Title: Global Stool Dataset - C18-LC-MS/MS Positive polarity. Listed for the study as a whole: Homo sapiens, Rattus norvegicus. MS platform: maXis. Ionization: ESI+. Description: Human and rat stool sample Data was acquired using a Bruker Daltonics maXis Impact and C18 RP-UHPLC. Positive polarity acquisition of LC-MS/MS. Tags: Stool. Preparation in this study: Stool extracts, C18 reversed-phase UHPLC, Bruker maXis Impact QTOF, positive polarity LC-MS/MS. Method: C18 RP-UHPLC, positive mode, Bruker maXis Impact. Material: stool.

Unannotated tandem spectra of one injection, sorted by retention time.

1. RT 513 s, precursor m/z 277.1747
94.040 , 2
105.073 , 2
122.035 , 10
123.037 , 1
136.110 , 2
137.057 , 100
138.060 , 12
138.089 , 2
139.067 , 2
149.019 , 2
169.060 , 2
180.096 , 2
234.131 , 2
251.120 , 1

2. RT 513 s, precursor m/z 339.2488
107.047 , 3
119.085 , 5
121.099 , 4
122.033 , 7
133.099 , 5
137.057 , 100
138.061 , 19
179.069 , 8
211.096 , 11
229.105 , 11
230.105 , 3
247.116 , 11
248.122 , 6
265.127 , 6

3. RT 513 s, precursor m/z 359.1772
105.068 , 53
107.083 , 64
109.100 , 62
119.084 , 89
133.098 , 61
135.114 , 100
145.099 , 57
147.114 , 74
149.130 , 73
161.129 , 56
215.175 , 70
247.165 , 57
357.273 , 83
359.178 , 56

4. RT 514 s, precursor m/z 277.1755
122.033 , 21
123.036 , 7
137.057 , 100
138.060 , 12
145.100 , 4
149.019 , 7
151.078 , 4
153.015 , 4
177.091 , 4
178.087 , 5
179.067 , 4
206.100 , 5
219.053 , 5
247.092 , 3

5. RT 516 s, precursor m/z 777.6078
155.068 , 4
173.081 , 4
180.098 , 4
201.119 , 4
301.205 , 4
353.240 , 5
355.058 , 3
359.173 , 4
371.252 , 3
415.199 , 4
429.248 , 4
517.336 , 3
775.594 , 25
777.612 , 100

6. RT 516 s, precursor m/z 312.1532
112.073 , 12
131.046 , 19
141.066 , 87
142.071 , 11
159.043 , 12
161.059 , 8
164.106 , 8
169.061 , 100
170.065 , 14
197.056 , 24
199.073 , 25
200.078 , 9
227.066 , 59
228.064 , 11

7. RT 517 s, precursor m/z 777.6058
129.096 , 5
151.071 , 4
155.065 , 9
156.071 , 5
275.178 , 3
375.210 , 4
383.209 , 3
385.189 , 4
385.229 , 4
431.236 , 5
449.279 , 4
456.316 , 4
775.585 , 22
777.607 , 100

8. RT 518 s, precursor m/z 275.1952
100.970 , 16
137.056 , 100
146.070 , 30
151.073 , 41
152.946 , 20
161.085 , 16
173.088 , 17
174.103 , 19
177.087 , 40
179.141 , 17
191.103 , 18
215.096 , 21
243.098 , 20
256.256 , 22

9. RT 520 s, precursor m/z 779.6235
180.097 , 4
355.265 , 3
357.269 , 5
423.205 , 3
447.279 , 3
478.684 , 2
553.290 , 2
620.395 , 2
638.398 , 3
775.602 , 4
776.598 , 12
777.603 , 48
777.719 , 3
779.625 , 100

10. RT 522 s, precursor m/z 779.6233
180.099 , 4
228.151 , 4
242.152 , 4
346.228 , 4
347.207 , 3
349.198 , 4
357.270 , 5
373.259 , 5
656.405 , 4
763.481 , 3
776.593 , 10
777.610 , 100
777.736 , 7
779.623 , 99

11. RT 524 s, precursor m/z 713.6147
109.100 , 69
121.098 , 45
123.114 , 57
135.115 , 77
137.130 , 47
149.129 , 100
163.145 , 88
175.145 , 36
177.161 , 65
189.159 , 45
191.178 , 47
203.175 , 50
217.192 , 41
605.555 , 81

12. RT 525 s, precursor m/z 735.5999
147.115 , 10
153.125 , 7
159.113 , 6
161.125 , 6
175.138 , 9
187.141 , 7
271.229 , 7
283.232 , 6
339.244 , 20
339.306 , 7
629.565 , 10
732.579 , 6
733.567 , 11
735.597 , 100

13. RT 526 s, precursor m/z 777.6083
120.076 , 1
121.094 , 1
129.099 , 1
155.067 , 2
166.081 , 1
175.110 , 1
180.096 , 1
277.206 , 1
357.266 , 1
402.231 , 1
774.592 , 1
775.593 , 5
775.675 , 1
777.607 , 100

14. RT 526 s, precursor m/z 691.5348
129.101 , 4
168.100 , 2
173.125 , 3
299.160 , 2
355.205 , 3
375.246 , 5
376.248 , 4
383.179 , 3
405.322 , 2
415.278 , 3
416.262 , 2
648.294 , 2
689.525 , 2
691.535 , 100

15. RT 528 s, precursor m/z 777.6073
155.068 , 2
267.208 , 1
277.230 , 1
306.099 , 1
349.272 , 1
389.242 , 1
486.250 , 1
629.709 , 1
771.994 , 1
774.595 , 1
775.459 , 1
775.589 , 7
775.936 , 1
777.608 , 100

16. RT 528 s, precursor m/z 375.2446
107.083 , 40
121.099 , 30
133.099 , 56
135.113 , 47
145.097 , 33
147.114 , 77
149.094 , 60
157.096 , 29
159.116 , 28
161.131 , 36
203.172 , 34
215.178 , 43
357.270 , 100
375.245 , 45

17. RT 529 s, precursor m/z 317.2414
109.100 , 20
119.084 , 30
131.082 , 18
135.044 , 28
137.056 , 100
157.097 , 21
161.130 , 18
168.136 , 17
175.150 , 17
185.123 , 27
189.033 , 20
199.142 , 19
313.203 , 21
315.078 , 22

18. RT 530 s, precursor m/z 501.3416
104.106 , 15
123.115 , 21
131.087 , 14
132.103 , 15
148.087 , 13
159.111 , 21
171.116 , 14
177.157 , 15
219.129 , 14
300.237 , 17
337.271 , 15
379.252 , 17
499.333 , 33
501.346 , 100

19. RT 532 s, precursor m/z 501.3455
129.137 , 7
145.103 , 8
159.116 , 10
169.092 , 8
173.122 , 10
189.156 , 10
199.112 , 7
219.140 , 9
251.191 , 7
337.255 , 8
498.336 , 9
499.295 , 12
499.337 , 8
501.343 , 100

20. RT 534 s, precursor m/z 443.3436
105.068 , 8
107.085 , 9
119.085 , 11
137.095 , 8
141.063 , 8
149.095 , 8
151.073 , 13
155.010 , 11
165.088 , 100
166.092 , 16
185.129 , 10
187.141 , 7
263.200 , 8
303.175 , 8

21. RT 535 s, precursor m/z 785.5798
175.144 , 5
180.096 , 5
189.156 , 5
215.174 , 6
221.152 , 4
229.187 , 4
243.205 , 5
275.193 , 3
339.261 , 13
340.259 , 4
357.271 , 100
358.275 , 35
359.279 , 5
375.280 , 4

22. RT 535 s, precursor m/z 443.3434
97.105 , 20
119.081 , 18
137.092 , 26
143.081 , 15
146.103 , 14
151.072 , 15
155.009 , 37
165.087 , 100
166.091 , 25
168.101 , 13
174.106 , 17
175.111 , 14
205.118 , 17
257.150 , 16

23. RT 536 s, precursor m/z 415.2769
119.082 , 12
133.064 , 12
145.099 , 13
147.112 , 22
149.133 , 17
161.129 , 18
163.073 , 12
164.082 , 15
177.086 , 20
203.173 , 13
357.274 , 25
359.310 , 12
413.261 , 12
415.273 , 100

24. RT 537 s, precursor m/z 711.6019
109.101 , 40
121.099 , 41
123.115 , 59
135.114 , 73
149.129 , 100
161.129 , 88
163.145 , 62
177.161 , 62
189.158 , 58
191.174 , 40
203.177 , 54
217.189 , 57
231.205 , 41
603.541 , 94

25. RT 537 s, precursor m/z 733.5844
109.102 , 4
126.090 , 4
161.130 , 3
180.100 , 4
339.248 , 7
341.207 , 5
343.219 , 5
375.245 , 4
379.276 , 8
415.263 , 3
416.271 , 3
438.195 , 3
731.564 , 8
733.583 , 100

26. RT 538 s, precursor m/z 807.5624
137.076 , 4
141.056 , 6
180.096 , 4
302.231 , 4
357.275 , 6
375.252 , 8
413.263 , 22
414.257 , 6
415.276 , 100
416.280 , 31
417.279 , 7
417.314 , 5
433.285 , 8
434.292 , 4

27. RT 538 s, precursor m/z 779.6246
123.122 , 4
129.101 , 4
153.089 , 4
155.069 , 5
205.100 , 5
247.154 , 4
250.098 , 4
349.232 , 4
357.275 , 26
373.262 , 9
557.356 , 4
776.609 , 9
777.612 , 56
779.625 , 100

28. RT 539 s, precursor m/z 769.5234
165.090 , 32
328.156 , 31
375.244 , 100
376.245 , 32
377.261 , 50
590.415 , 77
591.413 , 28
592.419 , 40
608.419 , 51
609.427 , 26
626.419 , 26
715.494 , 26
716.481 , 29
733.496 , 21

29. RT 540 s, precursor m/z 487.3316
107.084 , 14
119.085 , 15
121.097 , 19
137.125 , 16
163.105 , 13
168.101 , 20
191.169 , 13
203.143 , 14
245.140 , 18
249.143 , 14
261.060 , 13
319.244 , 17
465.220 , 14
487.336 , 100

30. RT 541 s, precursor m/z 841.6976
109.100 , 34
121.100 , 35
135.114 , 54
147.118 , 34
149.126 , 42
163.145 , 100
181.108 , 30
189.158 , 52
191.176 , 32
192.183 , 31
205.188 , 49
217.193 , 47
245.219 , 70
449.270 , 41

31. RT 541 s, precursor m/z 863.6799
187.095 , 8
228.142 , 7
236.011 , 7
357.091 , 7
399.275 , 7
429.207 , 8
446.278 , 7
473.222 , 7
482.217 , 7
487.320 , 10
592.864 , 8
779.651 , 11
861.676 , 35
863.674 , 100

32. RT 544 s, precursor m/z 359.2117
95.085 , 20
105.067 , 23
107.083 , 20
109.098 , 28
119.082 , 18
133.097 , 26
135.113 , 55
146.105 , 18
147.114 , 18
149.129 , 40
161.128 , 20
249.181 , 16
357.273 , 17
359.212 , 100

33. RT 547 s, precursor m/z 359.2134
93.068 , 15
105.070 , 17
121.098 , 15
133.098 , 11
135.116 , 13
147.113 , 12
149.090 , 12
149.127 , 12
163.146 , 12
173.132 , 13
183.111 , 16
221.152 , 12
247.166 , 12
359.211 , 100

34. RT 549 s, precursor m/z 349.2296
118.997 , 11
130.106 , 14
131.083 , 14
132.072 , 17
137.058 , 25
145.103 , 13
164.071 , 12
169.009 , 14
169.076 , 13
170.109 , 15
187.109 , 13
237.173 , 12
294.328 , 14
349.229 , 100

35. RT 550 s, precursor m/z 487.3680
107.085 , 4
109.098 , 6
121.102 , 5
149.131 , 6
161.126 , 5
177.123 , 6
214.231 , 4
239.121 , 4
277.202 , 4
285.250 , 4
349.219 , 4
392.378 , 4
485.320 , 5
487.366 , 100

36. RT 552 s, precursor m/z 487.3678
95.085 , 8
109.102 , 7
119.084 , 6
133.101 , 5
153.084 , 6
170.101 , 5
173.085 , 5
183.119 , 7
205.121 , 7
213.158 , 6
263.223 , 5
443.842 , 5
455.303 , 5
487.366 , 100

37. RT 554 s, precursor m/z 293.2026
94.041 , 13
107.049 , 13
135.052 , 14
135.116 , 16
137.057 , 100
151.072 , 21
152.075 , 15
159.114 , 14
209.114 , 15
213.151 , 13
214.089 , 14
261.138 , 13
265.129 , 13
266.903 , 18

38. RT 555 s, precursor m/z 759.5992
107.085 , 11
149.127 , 11
155.068 , 12
165.163 , 10
192.182 , 14
201.160 , 15
256.974 , 10
260.133 , 10
377.266 , 11
437.192 , 11
514.239 , 13
518.177 , 12
605.466 , 11
759.604 , 100

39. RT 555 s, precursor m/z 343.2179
105.061 , 11
110.975 , 12
119.081 , 20
129.018 , 11
131.078 , 18
137.042 , 11
153.015 , 12
168.067 , 11
202.874 , 12
205.077 , 12
209.013 , 11
282.307 , 11
287.089 , 12
343.218 , 100

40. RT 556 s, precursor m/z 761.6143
251.127 , 5
299.137 , 7
343.217 , 12
383.183 , 5
394.361 , 5
415.319 , 5
444.223 , 5
459.327 , 5
474.189 , 5
481.314 , 5
598.312 , 5
648.292 , 5
759.596 , 31
761.613 , 100

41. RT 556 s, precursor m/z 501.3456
119.084 , 12
136.957 , 7
169.110 , 7
187.144 , 9
189.166 , 9
337.154 , 8
337.265 , 10
363.789 , 7
415.307 , 8
416.307 , 13
469.356 , 7
499.270 , 10
499.367 , 66
501.347 , 100

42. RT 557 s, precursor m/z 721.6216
107.083 , 3
109.098 , 4
135.114 , 3
137.059 , 3
149.130 , 6
161.133 , 3
189.159 , 3
191.180 , 3
245.222 , 3
343.217 , 100
344.220 , 16
345.219 , 3
403.202 , 22
404.207 , 6

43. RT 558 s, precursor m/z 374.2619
107.083 , 16
123.042 , 100
124.045 , 15
131.088 , 13
147.075 , 13
149.057 , 20
163.070 , 21
163.150 , 18
180.165 , 14
204.101 , 14
213.161 , 22
301.172 , 35
355.270 , 14
374.261 , 52

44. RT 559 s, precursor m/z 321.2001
103.053 , 11
117.068 , 5
119.081 , 3
122.033 , 8
131.047 , 24
137.058 , 100
138.060 , 9
145.062 , 9
163.072 , 21
164.078 , 3
173.096 , 2
177.089 , 5
191.103 , 2
261.178 , 2

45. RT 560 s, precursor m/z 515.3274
121.070 , 2
137.053 , 2
137.131 , 4
141.084 , 2
180.103 , 2
267.094 , 2
302.919 , 2
479.299 , 2
497.315 , 39
498.316 , 17
498.420 , 2
499.322 , 4
513.328 , 3
515.326 , 100

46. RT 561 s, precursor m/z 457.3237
121.098 , 17
135.111 , 15
149.090 , 19
149.131 , 19
163.072 , 14
163.137 , 15
165.087 , 100
177.159 , 19
187.142 , 15
191.103 , 17
203.101 , 22
205.116 , 17
225.080 , 16
455.306 , 15

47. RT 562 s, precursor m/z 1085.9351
109.100 , 46
121.100 , 38
123.114 , 64
135.114 , 45
137.130 , 46
149.130 , 72
163.145 , 87
177.161 , 62
191.176 , 40
203.176 , 33
205.191 , 36
217.192 , 40
905.836 , 100
906.835 , 56

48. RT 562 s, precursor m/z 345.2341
119.079 , 18
121.062 , 13
134.105 , 16
142.054 , 15
177.157 , 21
209.110 , 13
261.144 , 13
286.874 , 13
294.087 , 16
299.158 , 13
327.177 , 20
343.178 , 22
343.217 , 85
345.232 , 100

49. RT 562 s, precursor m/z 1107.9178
95.050 , 2
109.105 , 2
155.069 , 5
174.088 , 2
179.083 , 2
205.097 , 2
214.115 , 2
467.277 , 2
699.458 , 2
871.048 , 2
904.073 , 2
1022.879 , 2
1105.901 , 2
1107.918 , 100

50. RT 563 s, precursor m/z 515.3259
133.100 , 9
135.109 , 10
161.093 , 9
199.146 , 12
201.165 , 9
203.175 , 12
274.151 , 9
431.319 , 11
496.347 , 10
497.310 , 66
498.320 , 19
499.310 , 10
513.343 , 17
515.327 , 100

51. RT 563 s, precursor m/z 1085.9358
107.085 , 41
109.100 , 61
123.115 , 54
135.115 , 43
137.130 , 55
149.130 , 85
163.144 , 69
177.160 , 62
189.159 , 55
191.176 , 53
205.193 , 51
217.190 , 58
905.832 , 100
906.842 , 73

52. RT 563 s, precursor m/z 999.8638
109.099 , 68
121.099 , 68
123.116 , 53
135.115 , 42
137.130 , 49
149.130 , 56
161.128 , 37
163.145 , 70
177.160 , 80
189.162 , 41
191.175 , 41
205.190 , 45
837.773 , 100
838.775 , 78

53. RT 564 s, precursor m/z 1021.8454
155.069 , 10
159.182 , 4
173.079 , 6
177.052 , 5
189.120 , 7
213.110 , 10
265.217 , 5
331.150 , 4
409.291 , 5
545.333 , 5
645.299 , 5
795.400 , 5
913.812 , 5
1021.843 , 100

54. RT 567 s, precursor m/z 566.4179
199.177 , 52
200.180 , 7
227.172 , 100
228.173 , 14
267.240 , 9
295.232 , 9
296.234 , 6
340.253 , 43
341.257 , 11
342.263 , 4
408.316 , 4
425.341 , 6
453.337 , 14
454.339 , 6

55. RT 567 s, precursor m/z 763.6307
125.055 , 1
155.069 , 1
180.096 , 1
293.206 , 1
295.223 , 1
375.245 , 1
381.291 , 1
403.209 , 1
431.162 , 1
631.357 , 1
734.455 , 1
761.499 , 1
761.622 , 2
763.632 , 100

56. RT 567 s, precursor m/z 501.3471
133.102 , 5
137.132 , 4
161.126 , 3
171.115 , 3
175.104 , 3
217.022 , 3
259.153 , 3
279.788 , 3
295.137 , 3
335.240 , 3
339.220 , 4
499.302 , 5
499.367 , 20
501.347 , 100

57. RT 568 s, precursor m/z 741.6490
95.085 , 33
109.100 , 67
123.115 , 60
135.114 , 64
137.130 , 45
149.130 , 81
163.145 , 69
177.161 , 57
189.159 , 31
191.176 , 50
203.176 , 34
205.190 , 38
633.587 , 100
634.589 , 59

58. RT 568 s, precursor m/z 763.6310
155.071 , 2
171.221 , 1
180.095 , 1
194.999 , 1
293.204 , 2
345.228 , 1
471.251 , 1
492.323 , 1
497.321 , 1
499.792 , 1
759.588 , 1
760.603 , 2
761.612 , 2
763.628 , 100

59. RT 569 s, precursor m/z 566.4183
154.154 , 5
199.176 , 24
200.179 , 5
227.171 , 52
228.170 , 8
267.235 , 7
293.204 , 100
294.206 , 30
295.218 , 5
327.175 , 3
340.254 , 15
340.301 , 4
341.253 , 7
453.336 , 7

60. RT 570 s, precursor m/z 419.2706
137.055 , 7
145.097 , 7
165.087 , 7
168.102 , 6
175.145 , 11
177.086 , 12
191.099 , 6
201.163 , 6
317.237 , 7
359.252 , 8
360.252 , 7
395.191 , 6
399.321 , 6
419.270 , 100

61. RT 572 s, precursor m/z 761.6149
155.063 , 4
238.022 , 3
247.077 , 3
288.142 , 3
303.103 , 4
345.225 , 4
411.691 , 3
419.272 , 5
420.262 , 4
422.698 , 3
425.219 , 5
437.170 , 3
759.598 , 12
761.615 , 100

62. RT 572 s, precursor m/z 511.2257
91.050 , 5
137.059 , 7
149.094 , 12
159.112 , 5
165.084 , 11
190.114 , 6
291.112 , 5
345.199 , 6
379.181 , 7
408.238 , 5
451.204 , 10
452.214 , 15
465.315 , 6
511.226 , 100

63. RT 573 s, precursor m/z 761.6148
134.095 , 1
155.063 , 2
173.074 , 1
343.218 , 1
389.791 , 2
417.710 , 2
419.272 , 2
441.282 , 1
460.964 , 1
473.241 , 1
737.631 , 1
756.630 , 1
759.587 , 3
761.612 , 100

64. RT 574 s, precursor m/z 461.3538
109.100 , 16
123.112 , 15
139.049 , 19
140.047 , 15
147.075 , 19
149.093 , 28
149.129 , 15
165.088 , 100
189.086 , 16
189.121 , 33
203.102 , 21
205.114 , 28
425.218 , 16
459.317 , 29

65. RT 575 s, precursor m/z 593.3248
126.091 , 2
180.098 , 70
181.100 , 8
182.107 , 3
272.136 , 3
299.131 , 36
300.135 , 10
301.149 , 100
302.151 , 20
303.154 , 4
305.180 , 5
309.240 , 3
470.261 , 3
591.381 , 2

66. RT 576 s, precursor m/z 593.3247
180.099 , 49
181.103 , 5
273.154 , 2
274.164 , 2
289.153 , 2
299.134 , 17
300.137 , 3
301.149 , 100
302.153 , 20
303.155 , 5
305.181 , 4
309.236 , 2
464.209 , 2
470.260 , 2

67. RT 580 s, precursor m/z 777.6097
99.044 , 6
155.068 , 9
166.089 , 7
180.101 , 7
293.197 , 7
343.226 , 7
363.215 , 12
369.229 , 7
453.285 , 13
457.318 , 8
773.563 , 6
775.429 , 6
775.596 , 22
777.612 , 100

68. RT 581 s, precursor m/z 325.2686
95.085 , 87
109.100 , 100
121.100 , 48
123.115 , 63
133.099 , 49
135.116 , 51
147.114 , 44
149.129 , 81
161.130 , 77
165.125 , 43
175.146 , 62
177.160 , 48
189.162 , 56
307.257 , 42

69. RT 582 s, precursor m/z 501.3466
107.086 , 11
109.100 , 12
123.111 , 11
137.131 , 13
173.131 , 13
179.178 , 9
355.206 , 11
363.220 , 15
481.323 , 16
483.324 , 10
498.349 , 16
499.336 , 32
499.363 , 34
501.349 , 100

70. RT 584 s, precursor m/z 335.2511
115.052 , 11
116.056 , 7
117.068 , 29
118.072 , 5
137.057 , 20
143.047 , 7
145.062 , 85
146.066 , 15
155.057 , 5
162.065 , 28
163.070 , 10
175.070 , 5
177.088 , 100
178.091 , 12

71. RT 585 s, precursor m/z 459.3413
119.081 , 4
121.102 , 5
123.115 , 3
133.096 , 4
136.073 , 4
149.094 , 100
150.097 , 13
165.088 , 17
166.087 , 4
173.093 , 4
205.122 , 4
273.204 , 3
457.312 , 6
457.359 , 5

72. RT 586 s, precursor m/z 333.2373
115.055 , 10
117.068 , 34
118.068 , 5
137.059 , 28
143.046 , 11
144.055 , 6
145.062 , 100
146.065 , 18
162.065 , 34
163.072 , 6
175.074 , 8
177.088 , 95
178.094 , 10
240.263 , 7

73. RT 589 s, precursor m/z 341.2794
105.067 , 62
107.084 , 53
109.100 , 58
121.098 , 39
133.097 , 63
135.040 , 53
135.112 , 46
147.111 , 43
149.129 , 43
159.113 , 48
161.128 , 46
213.161 , 89
241.191 , 42
323.269 , 100

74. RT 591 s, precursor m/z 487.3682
119.088 , 7
129.068 , 9
135.006 , 8
151.074 , 7
168.100 , 10
230.122 , 10
249.184 , 7
295.729 , 7
419.173 , 7
449.300 , 7
468.302 , 8
485.354 , 21
485.784 , 10
487.368 , 100

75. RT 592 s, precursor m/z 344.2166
105.033 , 7
112.073 , 17
135.041 , 100
135.075 , 5
136.044 , 9
143.080 , 5
145.059 , 7
153.053 , 5
154.122 , 6
168.135 , 6
222.180 , 5
237.165 , 5
324.270 , 9
344.217 , 29

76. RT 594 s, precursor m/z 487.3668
137.053 , 8
140.071 , 6
177.160 , 15
194.123 , 7
214.122 , 6
245.150 , 11
247.169 , 6
247.207 , 7
300.131 , 6
367.177 , 6
485.285 , 20
485.344 , 27
485.787 , 21
487.370 , 100

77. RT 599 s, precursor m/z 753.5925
135.115 , 9
149.131 , 13
163.146 , 13
177.161 , 9
181.119 , 6
195.135 , 12
209.150 , 7
249.181 , 11
263.196 , 9
323.268 , 12
341.279 , 18
342.282 , 6
359.290 , 100
360.292 , 28

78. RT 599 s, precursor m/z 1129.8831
149.130 , 3
169.119 , 3
177.161 , 3
195.135 , 4
209.150 , 3
223.165 , 3
249.181 , 3
263.196 , 3
323.269 , 4
341.279 , 11
342.282 , 3
359.291 , 100
360.293 , 23
361.296 , 3

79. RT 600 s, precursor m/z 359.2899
95.084 , 36
107.084 , 64
109.100 , 51
121.099 , 66
133.100 , 34
135.115 , 100
147.114 , 28
149.130 , 82
161.129 , 24
163.145 , 50
177.161 , 23
189.161 , 24
195.133 , 29
359.289 , 44

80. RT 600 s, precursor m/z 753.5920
135.115 , 10
149.129 , 17
163.146 , 11
177.160 , 10
195.134 , 13
209.151 , 8
223.165 , 6
245.222 , 6
249.180 , 12
263.196 , 9
323.268 , 13
341.278 , 22
359.289 , 100
360.292 , 28

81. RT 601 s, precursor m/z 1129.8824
149.130 , 4
163.145 , 3
177.160 , 3
209.150 , 4
223.166 , 3
245.221 , 3
249.180 , 4
263.196 , 3
323.268 , 6
341.279 , 15
342.281 , 4
359.290 , 100
360.292 , 28
361.296 , 4

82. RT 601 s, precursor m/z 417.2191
134.106 , 9
135.112 , 11
151.073 , 89
152.075 , 14
168.104 , 12
177.087 , 100
178.087 , 16
191.103 , 26
206.123 , 9
297.175 , 14
357.205 , 17
358.204 , 9
400.326 , 8
417.221 , 54

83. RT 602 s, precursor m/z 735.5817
109.101 , 15
135.116 , 21
163.146 , 15
177.159 , 24
191.175 , 16
195.133 , 22
249.183 , 14
263.196 , 16
301.133 , 41
323.269 , 21
341.280 , 19
359.288 , 100
360.292 , 31
455.310 , 18

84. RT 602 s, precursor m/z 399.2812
107.084 , 64
121.101 , 75
135.115 , 100
147.114 , 55
149.130 , 96
163.145 , 77
177.160 , 43
195.137 , 47
213.161 , 40
215.174 , 44
263.195 , 41
323.268 , 78
341.280 , 44
359.289 , 95

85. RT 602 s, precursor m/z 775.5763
173.128 , 4
177.158 , 4
293.184 , 4
301.210 , 4
359.289 , 5
399.280 , 100
400.283 , 41
401.297 , 5
415.253 , 4
771.472 , 5
772.478 , 19
773.482 , 11
773.551 , 3
773.597 , 4

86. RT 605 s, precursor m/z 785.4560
135.073 , 2
149.130 , 3
167.092 , 3
248.208 , 2
305.164 , 2
319.212 , 2
415.208 , 2
457.322 , 2
459.304 , 3
471.337 , 4
605.303 , 2
781.540 , 2
783.466 , 2
785.454 , 100

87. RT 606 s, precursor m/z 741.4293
95.084 , 2
135.116 , 3
137.129 , 3
147.113 , 4
163.143 , 3
175.148 , 3
189.156 , 2
231.199 , 2
248.209 , 2
317.273 , 2
339.305 , 2
409.386 , 2
683.430 , 5
741.428 , 100

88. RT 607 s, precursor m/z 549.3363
167.087 , 1
177.113 , 2
180.099 , 17
181.103 , 1
229.164 , 5
240.137 , 1
245.162 , 2
255.217 , 2
257.160 , 100
257.226 , 1
258.164 , 21
259.167 , 2
291.226 , 2
547.342 , 2

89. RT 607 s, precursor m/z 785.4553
112.944 , 3
227.174 , 2
345.192 , 3
351.294 , 2
352.271 , 3
368.263 , 2
418.683 , 3
497.733 , 2
719.382 , 3
727.458 , 2
781.982 , 3
783.471 , 3
783.509 , 3
785.455 , 100

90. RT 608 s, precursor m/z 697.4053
109.098 , 2
149.129 , 2
245.220 , 2
292.229 , 2
327.223 , 3
345.235 , 5
346.234 , 2
361.268 , 4
375.277 , 2
377.178 , 5
391.239 , 2
639.400 , 2
640.392 , 2
697.403 , 100

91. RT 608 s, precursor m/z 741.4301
109.099 , 6
119.082 , 6
121.098 , 10
123.115 , 4
137.126 , 5
149.129 , 6
161.130 , 6
163.147 , 11
189.160 , 9
191.178 , 6
361.197 , 5
391.241 , 5
549.502 , 7
741.430 , 100
